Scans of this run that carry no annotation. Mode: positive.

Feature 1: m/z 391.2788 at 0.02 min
Mass  Abundance
149.0211  1.00
167.0313  0.08
276.8116  0.02
279.9524  0.16
281.9517  0.02
289.9483  0.02
318.8514  0.03
320.8498  0.07
363.8956  0.07
368.8841  0.33
378.8806  0.05

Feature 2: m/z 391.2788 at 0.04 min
Mass  Abundance
71.0753  0.07
113.0424  0.24
148.9166  0.80
166.9297  0.16
261.1332  0.24
278.2561  0.03
279.0714  1.00
345.9353  0.02
350.8541  0.03
363.8720  0.03
372.8834  0.04

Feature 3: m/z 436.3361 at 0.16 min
Mass  Abundance
98.9828  0.78
140.9887  0.07
210.9469  0.27
212.9434  0.17
318.8523  0.15
320.8506  0.11
322.9117  0.06
348.0271  0.06
369.7396  0.05
371.7368  0.05
408.7845  0.09
409.7810  1.00
419.7754  0.19
426.8179  0.06

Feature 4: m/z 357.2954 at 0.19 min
Mass  Abundance
227.9220  0.07
237.9171  0.02
267.9637  0.39
276.8107  0.03
278.8093  0.08
288.8048  0.04
298.8423  0.05
316.8534  1.00
317.8555  0.04
326.8487  0.24
331.8703  0.03
333.8875  0.22
343.8827  0.04
348.8790  0.03

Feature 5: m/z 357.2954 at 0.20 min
Mass  Abundance
113.1386  0.10
114.9828  0.30
133.0101  0.26
227.0387  0.14
245.1000  1.00
294.0161  0.03
312.2029  0.07
313.0826  0.04
315.8882  0.07
330.1193  0.04
331.0184  0.04
339.0498  0.19
340.0888  0.09
341.0730  0.07

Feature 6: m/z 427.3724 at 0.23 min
Mass  Abundance
101.0583  0.40
111.0425  1.00
128.9519  0.07
129.0527  0.77
136.0595  0.14
147.0629  0.08
164.9231  0.04
269.2070  0.16
286.8334  0.06
302.9209  0.06
318.8512  0.10
356.8643  0.04
373.7329  0.04
400.7889  0.03

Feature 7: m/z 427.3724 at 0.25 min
Mass  Abundance
111.0067  0.04
128.9724  0.13
141.0720  0.03
268.0896  0.03
269.1569  1.00
287.1718  0.22
381.7284  0.03
382.9143  0.04
386.8639  0.02
409.0453  0.05
410.1166  0.05

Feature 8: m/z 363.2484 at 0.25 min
Mass  Abundance
149.0215  0.26
231.9181  0.49
241.9140  0.14
251.9219  0.06
265.9369  0.30
271.9602  0.25
276.8108  0.06
280.8079  0.32
282.8071  0.17
290.8036  0.16
292.8010  0.07
322.8481  1.00
332.8439  0.23
354.8695  0.17

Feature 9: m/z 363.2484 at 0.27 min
Mass  Abundance
99.0742  0.23
148.9907  0.15
246.9793  1.00
265.1179  0.23
293.2275  0.03
317.8964  0.11
318.9562  0.07
321.8675  0.07
322.8344  0.03
336.0093  0.05
336.9360  0.06
343.0484  0.03
344.9944  0.21
345.8421  0.06

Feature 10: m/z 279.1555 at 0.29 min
Mass  Abundance
119.1400  0.03
132.9531  0.02
148.9797  0.15
167.0136  0.06
173.1342  0.02
205.0032  1.00
219.2514  0.02
223.0609  0.03
237.1339  0.03
238.0170  0.05
238.8701  0.02
243.1713  0.05
251.2291  0.06
261.1760  0.21

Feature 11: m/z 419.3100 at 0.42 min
Mass  Abundance
117.0535  0.04
127.0272  0.57
149.0172  0.12
275.0935  1.00
293.1007  0.44
358.9010  0.09
365.4117  0.05
375.0437  0.04
377.6541  0.19
378.7994  0.26
391.8260  0.15
401.0510  0.17
401.8477  0.12
402.8199  0.08

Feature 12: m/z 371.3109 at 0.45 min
Mass  Abundance
101.0583  0.37
111.0425  1.00
129.0527  0.97
138.9909  0.11
147.0631  0.19
195.0330  0.22
276.8138  0.09
285.0052  0.07
316.8534  0.19
326.8471  0.07
330.8892  0.06
348.8981  0.76
358.8966  0.10
361.9573  0.11

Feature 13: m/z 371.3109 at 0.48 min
Mass  Abundance
110.9549  0.05
129.0025  0.21
147.0108  0.23
241.0745  0.32
259.1306  1.00
307.9651  0.02
330.9519  0.03
353.0203  0.03
353.9402  0.03
355.0927  0.17

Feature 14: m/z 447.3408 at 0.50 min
Mass  Abundance
138.9909  0.07
149.0211  0.07
179.0325  0.14
181.0303  0.04
234.9858  0.02
300.8463  0.02
316.8546  0.05
318.8522  0.13
356.8943  0.15
358.8941  0.46
389.7724  0.04
406.7846  0.03
407.7832  1.00
417.7790  0.18

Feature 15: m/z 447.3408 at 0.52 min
Mass  Abundance
85.0681  0.10
141.0355  0.73
148.9782  0.11
289.1260  1.00
307.1933  0.82
357.7121  0.07
384.7518  0.05
387.0582  0.11
387.9734  0.12
402.9180  0.15
405.9092  0.14
429.1028  0.26
429.9541  0.34
431.0534  0.95

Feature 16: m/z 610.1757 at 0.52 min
Mass  Abundance
149.0427  0.18
221.0809  0.27
227.9208  0.05
229.9204  0.06
239.0914  0.13
266.9947  0.06
281.0470  0.15
285.0056  0.32
299.0576  0.19
318.8531  0.05
355.0649  1.00
400.9773  0.11
415.0312  0.07
418.9899  0.06

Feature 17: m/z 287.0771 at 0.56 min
Mass  Abundance
93.0801  0.02
168.9814  0.03
177.0368  1.00
185.2001  0.07
205.2558  0.05
226.9630  0.10
243.2527  0.03
245.1784  0.05
246.0373  0.06
251.2679  0.07
255.1863  0.04
259.7560  0.04
269.2212  0.18
270.1511  0.13

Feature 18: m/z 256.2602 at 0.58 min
Mass  Abundance
97.1145  0.06
138.0761  0.08
157.0913  0.15
163.1174  0.11
187.2069  0.06
197.0854  0.08
203.1680  0.10
212.8835  0.07
214.1766  0.06
214.9541  0.22
215.8353  0.37
221.1463  0.06
238.1877  1.00
239.2661  0.23

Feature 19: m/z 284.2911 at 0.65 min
Mass  Abundance
85.9726  0.06
123.0002  0.06
150.1696  0.05
186.9929  0.09
215.2031  0.05
228.9864  0.13
238.2885  0.14
239.1813  0.16
239.9702  0.09
242.2619  0.13
242.9869  0.25
248.2576  0.31
266.1270  1.00
267.1848  0.43

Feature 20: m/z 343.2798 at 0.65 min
Mass  Abundance
138.9903  0.03
229.9203  0.11
231.9194  0.04
240.2284  0.05
280.8082  0.05
290.8007  0.02
302.8391  0.02
316.8537  0.17
318.8524  0.05
319.8541  0.10
320.8495  1.00
326.8480  0.02
329.8472  0.03
330.8448  0.22

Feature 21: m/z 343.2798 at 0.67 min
Mass  Abundance
101.1224  0.19
118.9023  0.28
231.0791  1.00
240.1720  0.19
243.0582  0.51
269.2699  0.12
281.0749  0.08
283.0273  0.24
283.9084  0.09
299.0160  0.17
301.8635  0.29
302.8549  0.28
325.1176  0.56
326.2194  0.35

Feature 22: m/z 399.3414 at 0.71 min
Mass  Abundance
101.0584  0.38
101.0946  0.08
111.0425  0.81
119.1319  0.06
129.0527  0.81
143.0077  0.10
199.0697  1.00
255.1918  0.13
299.1583  0.26
320.8503  0.10
358.8602  0.10
367.7406  0.61
376.7437  0.15
377.7361  0.20

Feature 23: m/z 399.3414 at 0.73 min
Mass  Abundance
129.0357  0.11
147.1263  0.03
199.1026  0.07
255.1452  1.00
256.0155  0.03
273.2626  0.25
299.1472  0.55
335.9351  0.03
356.0798  0.03
357.8520  0.04
358.7815  0.05
372.7981  0.03
380.9659  0.13
382.0030  0.09

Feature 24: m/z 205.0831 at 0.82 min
Mass  Abundance
135.1167  0.05
147.0777  0.09
149.1263  0.52
152.0623  0.05
163.0813  0.05
163.9240  1.00
164.8517  0.07
175.0577  0.07
177.1721  0.08
187.1199  0.41
188.1054  0.57
201.0910  0.07

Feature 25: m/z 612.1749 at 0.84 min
Mass  Abundance
222.0518  0.04
250.8718  0.05
254.9720  0.05
281.0514  0.07
283.1224  0.06
355.0658  0.64
356.1106  0.32
357.0372  1.00
373.0273  0.05
551.8484  0.07
570.9430  0.04
579.1627  0.07
594.0867  0.15
595.1813  0.13

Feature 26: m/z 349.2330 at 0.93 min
Mass  Abundance
148.9896  0.54
228.1137  0.09
233.1165  1.00
247.0437  0.85
251.2296  0.38
259.9096  0.09
287.0645  0.12
289.0755  0.24
307.8162  0.19
308.8265  0.15
313.2398  0.32
331.1839  0.75
332.0968  0.17
341.2158  0.12

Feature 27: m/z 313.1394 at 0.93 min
Mass  Abundance
91.0528  0.26
95.0840  0.20
108.0597  0.15
111.0428  0.52
129.0530  0.54
183.0991  0.52
201.8223  0.16
238.0388  0.15
255.8860  0.52
271.1615  0.22
280.8077  1.00
289.8102  0.47
290.8032  0.51

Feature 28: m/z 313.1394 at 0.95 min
Mass  Abundance
91.0948  0.20
129.1593  0.40
183.1212  0.42
201.1124  0.36
205.2326  0.60
227.0531  0.22
254.0123  0.14
259.1680  0.15
267.2988  0.84
268.8889  0.15
271.0992  0.15
271.9052  0.22
295.2231  1.00
296.0115  0.25

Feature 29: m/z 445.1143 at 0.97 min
Mass  Abundance
138.9919  0.07
164.0669  0.04
179.0330  0.21
316.8538  0.21
322.7609  0.04
326.8469  0.04
341.0123  0.07
356.8950  0.63
359.0247  0.19
366.8784  0.04
387.7689  0.06
405.7849  1.00
415.7783  0.19
434.3064  0.04

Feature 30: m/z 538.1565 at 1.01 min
Mass  Abundance
269.8886  0.03
281.0339  0.07
282.0741  0.05
283.0047  0.18
453.2233  0.04
455.1649  0.03
474.9565  0.04
477.5039  0.09
494.0139  0.03
494.9035  0.03
501.9179  0.03
505.1684  0.34
519.8964  0.12
521.1812  1.00

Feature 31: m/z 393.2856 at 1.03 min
Mass  Abundance
149.0023  0.75
149.9982  0.49
263.1955  0.25
280.2207  0.85
281.1874  1.00
332.8688  0.19
348.8513  0.43
349.8829  0.23
351.7300  0.29
352.8314  0.33
365.9543  0.25
374.9609  0.71
375.7640  0.72
376.8665  0.19

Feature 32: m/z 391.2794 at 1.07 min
Mass  Abundance
71.0913  0.07
113.0826  0.28
148.9615  0.89
166.9711  0.17
261.0341  0.22
279.1215  1.00

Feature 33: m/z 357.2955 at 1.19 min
Mass  Abundance
115.0373  0.16
115.9626  0.02
227.9220  0.05
267.9638  0.37
287.0008  0.02
298.8430  0.06
316.8533  1.00
317.8567  0.03
326.8484  0.23

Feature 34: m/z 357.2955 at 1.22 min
Mass  Abundance
113.0780  0.06
115.0665  0.37
133.0270  0.21
227.1467  0.13
245.1053  1.00
295.0383  0.02
296.8878  0.04
313.7742  0.03
315.7892  0.12
316.8288  0.09
338.9130  0.15
339.8333  0.16
340.8569  0.03
348.7284  0.02

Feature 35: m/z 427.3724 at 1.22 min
Mass  Abundance
101.0583  0.57
111.0425  1.00
129.0528  0.64
136.0597  0.23
147.0625  0.07
159.8041  0.02
177.8781  0.03
210.9556  0.03
269.2087  0.05
282.9107  0.03
299.9096  0.03

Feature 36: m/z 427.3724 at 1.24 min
Mass  Abundance
111.0009  0.04
128.9849  0.14
141.1180  0.03
269.1565  1.00
287.1670  0.27
367.0836  0.02
408.8485  0.02
410.3306  0.02

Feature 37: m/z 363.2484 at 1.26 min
Mass  Abundance
149.0396  0.13
233.1234  0.02
247.0673  1.00
265.0902  0.30
302.8815  0.03
317.3109  0.03
321.9636  0.08
322.9108  0.02
344.9893  0.10
345.9435  0.06

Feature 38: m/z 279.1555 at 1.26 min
Mass  Abundance
95.0839  0.20
98.9746  0.16
121.0996  0.19
139.0594  0.16
144.8222  0.14
149.0213  1.00
158.1839  0.13
172.8904  0.14
219.7654  0.14
229.9198  0.34
243.2063  0.22
255.9079  0.17
261.2154  0.20
279.1596  0.41

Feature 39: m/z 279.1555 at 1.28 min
Mass  Abundance
125.1146  0.02
149.0097  0.17
163.0173  0.03
166.9624  0.14
204.9989  1.00
219.0774  0.04
233.0514  0.03
235.1215  0.06
237.8454  0.07
243.2949  0.02
251.2444  0.05
260.9990  0.15
262.0682  0.05

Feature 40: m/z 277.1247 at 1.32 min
Mass  Abundance
157.1003  0.03
171.2218  0.07
191.0494  0.06
203.0874  1.00
217.1360  0.10
219.0749  0.06
220.0393  0.06
231.0154  0.07
232.8434  0.13
234.0249  0.04
235.9047  0.23
237.2312  0.05
259.1024  0.31
260.0220  0.05

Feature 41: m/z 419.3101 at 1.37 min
Mass  Abundance
127.1144  0.54
149.1245  0.13
275.1116  1.00
293.1622  0.70
355.9994  0.06
358.9026  0.08
359.9856  0.10
374.8398  0.08
377.2290  0.07
377.9926  0.07
378.7851  0.10
391.9596  0.09
400.9560  0.21
401.8812  0.23

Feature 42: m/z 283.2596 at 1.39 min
Mass  Abundance
95.0844  0.15
109.0998  0.15
123.1153  0.07
133.0842  0.10
135.1151  0.09
149.1301  0.12
159.8466  0.05
227.9218  0.18
247.2376  0.07
259.9668  0.21
265.2087  0.09
265.2505  0.08
278.8098  0.44
283.2591  1.00

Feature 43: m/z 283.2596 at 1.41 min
Mass  Abundance
111.1365  0.06
133.1374  0.04
171.2098  0.05
195.1613  0.04
219.1998  0.05
223.1862  0.08
237.2260  0.05
241.1099  0.05
241.8948  0.07
242.8647  0.08
247.2234  0.32
254.9787  0.04
265.2186  1.00
266.2492  0.08

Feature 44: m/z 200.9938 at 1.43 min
Mass  Abundance
100.9551  0.10
108.0430  0.09
111.0429  0.04
114.0535  0.07
115.9782  0.07
118.9658  0.18
133.9888  0.09
136.9525  0.05
142.0014  0.07
155.8798  0.06
157.0246  0.11
159.0037  0.05
159.9677  1.00
177.9780  0.28

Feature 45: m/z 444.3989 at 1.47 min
Mass  Abundance
337.1897  0.21
360.0116  0.15
372.2372  0.16
383.9908  0.31
395.9853  0.16
400.8030  0.37
401.8481  0.26
402.8508  0.18
403.9279  0.54
409.1150  0.26
412.3375  0.18
414.0026  0.15
425.9703  0.58
427.2911  1.00

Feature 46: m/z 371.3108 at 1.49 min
Mass  Abundance
101.0583  0.44
105.0810  0.04
111.0426  1.00
129.0529  0.91
138.9910  0.12
147.0628  0.15
193.1961  0.05
195.0333  0.20
195.2333  0.05
285.0051  0.11
316.8529  0.11
333.1304  0.05
348.8969  0.15
361.9575  0.11

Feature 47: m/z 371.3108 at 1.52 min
Mass  Abundance
111.0874  0.03
128.9803  0.23
146.9942  0.24
241.1078  0.28
259.1346  1.00
311.1350  0.03
353.1877  0.05
354.0771  0.03
355.1244  0.14

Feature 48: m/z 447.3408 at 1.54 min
Mass  Abundance
138.9903  0.04
149.0211  0.11
165.8877  0.04
179.0317  0.15
181.0307  0.06
315.6662  0.03
316.8503  0.07
318.8516  0.20
328.8460  0.05
356.8935  0.15
358.8930  0.46
389.7740  0.07
407.7828  1.00
417.7783  0.17

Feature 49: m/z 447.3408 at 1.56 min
Mass  Abundance
141.0434  0.91
149.0626  0.13
167.0117  0.07
287.0623  0.07
289.0089  1.00
307.2486  0.64
321.0360  0.10
383.9001  0.18
386.9093  0.17
403.7396  0.07
405.8900  0.11
428.9990  0.28
429.9659  0.48
431.0669  0.66

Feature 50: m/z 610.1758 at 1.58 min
Mass  Abundance
149.0425  0.44
221.0809  0.57
225.0384  0.08
227.9219  0.07
239.0912  0.25
266.9946  0.13
281.0469  0.26
285.0054  1.00
299.0572  0.41
344.9713  0.15
355.0647  0.97
400.9776  0.28
415.0311  0.10
418.9881  0.16

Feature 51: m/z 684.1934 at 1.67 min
Mass  Abundance
149.0427  0.32
167.0540  0.09
221.0815  0.42
225.0399  0.27
239.0916  0.20
281.0496  0.11
285.0059  0.17
299.0578  0.11
341.0134  0.64
355.0648  0.71
359.0232  1.00
400.9757  0.15
418.9919  0.09
429.0819  0.32

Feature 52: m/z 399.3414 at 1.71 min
Mass  Abundance
111.0467  0.05
129.0633  0.15
199.0637  0.08
255.1567  1.00
273.2033  0.22
299.0994  0.59
338.9839  0.07
339.9457  0.04
343.2547  0.04
354.9346  0.05
357.8314  0.05
358.8549  0.05
380.9786  0.11
381.8713  0.13

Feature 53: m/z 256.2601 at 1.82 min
Mass  Abundance
109.0475  0.13
116.0953  0.15
195.9802  0.10
197.1466  0.20
211.8607  0.13
213.0345  0.16
213.9975  0.17
214.9459  0.42
215.9155  0.41
220.2086  0.36
237.2977  0.13
238.2032  0.90
239.0716  1.00
239.8165  0.16

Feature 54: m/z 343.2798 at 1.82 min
Mass  Abundance
138.9902  0.05
194.1574  0.03
229.9198  0.11
231.9182  0.04
240.2283  0.05
243.0961  0.03
262.8859  0.03
280.8066  0.03
302.8399  0.04
316.8542  0.12
318.8492  0.04
319.8530  0.10
320.8496  1.00
330.8446  0.24

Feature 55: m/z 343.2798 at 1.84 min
Mass  Abundance
101.0585  0.06
119.0473  0.24
231.1170  1.00
240.1995  0.31
241.0638  0.08
243.1514  0.22
280.0397  0.19
283.1400  0.10
299.1376  0.08
299.9773  0.08
301.9751  0.17
302.9070  0.08
325.0573  0.49
326.2187  0.27

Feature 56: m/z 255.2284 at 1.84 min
Mass  Abundance
95.0841  0.17
97.0999  0.08
109.0996  0.14
121.0992  0.10
123.1153  0.12
135.1147  0.12
137.1305  0.08
219.2064  0.12
227.9218  0.43
231.9178  0.92
237.1812  0.18
237.9171  0.10
241.9134  0.19
255.2280  1.00

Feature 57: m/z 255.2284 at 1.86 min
Mass  Abundance
97.1162  0.05
137.1157  0.06
141.0534  0.04
163.1288  0.07
183.1821  0.04
195.1954  0.14
199.1739  0.06
201.2112  0.03
209.1792  0.15
213.9538  0.06
214.9666  0.03
219.2202  0.30
237.1362  1.00
238.0191  0.08

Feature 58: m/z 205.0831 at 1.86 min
Mass  Abundance
108.8627  0.14
129.9370  0.14
138.9911  0.29
146.0328  0.70
159.0806  0.13
161.0561  1.00
163.0018  0.33
163.0347  0.36
163.9651  0.26
164.0443  0.15
187.9216  0.21
189.0632  0.25

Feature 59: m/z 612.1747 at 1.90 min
Mass  Abundance
149.0426  0.24
221.0809  0.39
223.0779  0.12
229.9201  0.09
281.0494  0.10
285.0050  0.18
287.0022  0.15
299.0563  0.15
301.0569  0.15
318.8536  0.09
355.0645  0.63
356.0654  0.36
357.0631  1.00
402.9789  0.12

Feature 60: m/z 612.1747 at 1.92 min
Mass  Abundance
252.8977  0.08
281.1401  0.07
283.0562  0.06
355.1470  0.70
356.1725  0.40
357.1042  1.00
371.1980  0.07
492.7867  0.06
504.1512  0.07
552.0063  0.16
567.9238  0.09
579.1801  0.14
594.0435  0.21
595.1999  0.22

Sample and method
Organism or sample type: Homo sapiens
Mass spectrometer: LTQ Orbitrap Velos
Method: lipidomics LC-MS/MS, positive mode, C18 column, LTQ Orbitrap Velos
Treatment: pandemic H1N1 influenza virus (Cal04)
Extract: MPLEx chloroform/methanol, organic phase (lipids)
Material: cultured lung cells, lipid extract
Strain: Calu-3
Time: 36 h
Title: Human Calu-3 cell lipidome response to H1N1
